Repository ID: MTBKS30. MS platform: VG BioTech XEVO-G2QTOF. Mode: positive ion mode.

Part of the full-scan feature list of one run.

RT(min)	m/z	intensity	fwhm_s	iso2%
10.42	158.962	1.4e2	3	-
10.42	671.270	1.3e2	4	-
10.43	186.980	4.6e2	5	-
10.43	113.019	2.0e2	6	-
10.43	147.931	2.5e2	4	-
10.46	255.228	2.7e2	4	-
10.46	163.035	2.7e2	3	-
10.46	449.105	2.6e2	4	-
10.46	85.075	2.1e2	9	-
10.46	101.070	1.8e2	3	-
10.46	485.287	1.6e2	3	-
10.47	353.085	1.5e2	1	-
10.47	106.087	1.4e2	3	-
10.48	313.273	4.9e2	4	-
10.48	301.215	4.4e2	2	-
10.48	158.984	1.6e2	5	-
10.48	158.959	1.5e2	3	-
10.48	160.983	1.3e2	7	-
10.48	449.114	1.3e2	3	-
10.48	639.287	3.8e2	3	-
10.48	149.933	1.7e2	5	-
10.49	639.278	4.5e2	4	-
10.49	255.213	3.9e2	1	-
10.49	140.992	3.1e2	2	-
10.49	148.061	2.6e2	3	-
10.49	169.085	2.4e2	2	-
10.49	85.079	1.7e2	1	-
10.49	639.264	3.5e2	2	-
10.49	223.990	3.3e2	2	-
10.49	171.150	1.6e2	5	-
10.49	90.510	1.7e2	2	-
10.49	153.142	1.6e2	1	-
10.50	255.235	1.6e2	3	-
10.50	267.270	1.6e2	2	-
10.50	182.959	3.0e2	6	-
10.50	101.069	2.1e2	3	-
10.50	138.052	1.9e2	2	-
10.51	186.983	4.2e2	4	-
10.51	195.992	1.6e2	5	-
10.51	639.249	2.5e2	2	-
